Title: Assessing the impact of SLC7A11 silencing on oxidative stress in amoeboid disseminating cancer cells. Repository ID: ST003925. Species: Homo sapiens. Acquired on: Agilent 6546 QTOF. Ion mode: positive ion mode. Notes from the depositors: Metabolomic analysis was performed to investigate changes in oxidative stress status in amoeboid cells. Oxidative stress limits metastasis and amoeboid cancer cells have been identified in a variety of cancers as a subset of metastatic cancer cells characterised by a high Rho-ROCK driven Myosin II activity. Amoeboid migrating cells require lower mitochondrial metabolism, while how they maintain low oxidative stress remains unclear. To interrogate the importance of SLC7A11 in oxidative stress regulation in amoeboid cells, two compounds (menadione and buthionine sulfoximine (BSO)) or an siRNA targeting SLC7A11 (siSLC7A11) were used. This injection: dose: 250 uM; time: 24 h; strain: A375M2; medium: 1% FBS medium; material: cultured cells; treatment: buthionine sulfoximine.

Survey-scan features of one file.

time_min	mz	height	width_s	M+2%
8.93	141.056	5.9e3	4	-
8.93	126.043	5.7e3	10	-
8.93	125.994	5.5e3	9	-
8.93	244.037	5.5e3	11	-
8.93	116.049	5.5e3	5	-
8.95	140.070	2.8e4	10	108
8.95	384.136	1.5e4	5	-
8.95	338.002	1.3e4	10	26
8.95	585.900	1.2e4	11	-
8.95	374.914	1.2e4	8	-
8.95	771.099	6.7e3	5	-
8.95	112.046	6.2e3	10	-
8.95	389.076	5.4e3	6	-
8.95	214.038	5.2e3	8	-
8.95	456.952	5.0e3	6	-
8.97	515.075	2.9e4	8	-
8.97	152.055	1.8e4	10	21
8.97	742.973	1.8e4	9	-
8.97	198.060	1.5e4	8	-
8.97	127.065	1.5e4	12	-
8.97	120.011	1.3e4	9	-
8.97	571.911	1.0e4	10	-
8.97	588.823	9.2e3	204	-
8.97	726.995	8.6e3	9	86
8.97	761.862	6.9e3	9	-
8.97	141.039	6.1e3	8	-
8.97	179.051	5.9e3	7	-
8.97	312.038	5.5e3	8	-
8.97	154.070	5.1e3	9	-
8.98	358.003	2.9e4	10	-
8.98	196.036	2.9e4	9	-
8.98	109.013	2.6e4	10	-
8.98	569.934	2.4e4	10	-
8.98	164.001	1.8e4	9	-
8.98	428.152	1.5e4	5	-
8.98	100.027	1.3e4	10	-
8.98	360.165	1.1e4	6	-
8.98	166.017	1.1e4	10	-
8.98	150.039	1.1e4	10	-
8.98	389.176	1.1e4	7	-
8.98	378.007	1.0e4	8	-
8.98	387.962	1.0e4	10	-
8.98	613.898	8.0e3	11	-
8.98	375.984	7.7e3	9	-
8.98	533.964	6.2e3	10	-
8.98	513.085	6.0e3	8	-
8.98	764.953	5.7e3	9	-
8.98	767.874	5.5e3	11	-
8.98	450.134	5.1e3	5	-
9.00	135.970	2.7e4	10	-
9.00	383.128	2.2e4	10	-
9.00	276.020	1.9e4	10	-
9.00	551.045	1.8e4	10	-
9.00	591.916	1.6e4	10	-
9.00	258.005	1.4e4	9	-
9.00	164.088	1.3e4	13	-
9.00	122.045	1.2e4	10	-
9.00	399.989	1.1e4	10	-
9.00	310.020	1.0e4	10	-
9.00	124.060	1.0e4	10	-
9.00	409.943	8.4e3	11	-
9.00	597.038	8.3e3	10	-
9.00	122.027	7.9e3	10	-
9.00	453.989	6.9e3	10	-
9.00	200.020	6.4e3	8	-
9.00	475.971	5.8e3	11	-
9.00	397.217	5.1e3	4	-
9.02	242.916	2.5e4	15	-
9.02	377.995	2.3e4	10	23
9.02	461.959	1.4e4	11	-
9.02	613.015	1.2e4	10	-
9.02	398.873	1.0e4	74	-
9.02	264.898	7.8e3	15	-
9.02	246.025	6.9e3	10	-
9.02	326.868	6.4e3	6	-
9.02	138.022	6.0e3	11	-
9.02	455.942	5.9e3	8	-
9.02	379.053	5.5e3	5	-
9.02	214.015	5.3e3	9	-
9.02	459.964	5.3e3	7	-
9.03	216.122	1.1e4	5	-
9.03	252.864	1.0e4	15	-
9.03	607.883	7.3e3	11	-
9.03	174.877	5.0e3	16	-
9.05	865.276	5.6e3	9	-
9.07	865.267	6.1e3	7	-
9.08	473.168	2.1e4	15	11
9.10	457.042	2.5e4	5	-
9.10	357.071	2.4e4	9	-
9.10	231.119	1.8e4	5	-
9.10	124.075	1.2e4	6	-
9.10	308.193	9.1e3	4	-
9.10	158.096	6.8e3	7	-
9.10	335.088	6.3e3	8	-
9.10	438.152	6.3e3	6	-
9.10	495.149	6.3e3	14	-
9.10	101.070	5.6e3	4	-
9.10	494.989	5.6e3	5	-
9.12	287.096	3.2e4	6	-
9.12	143.081	2.1e4	4	-
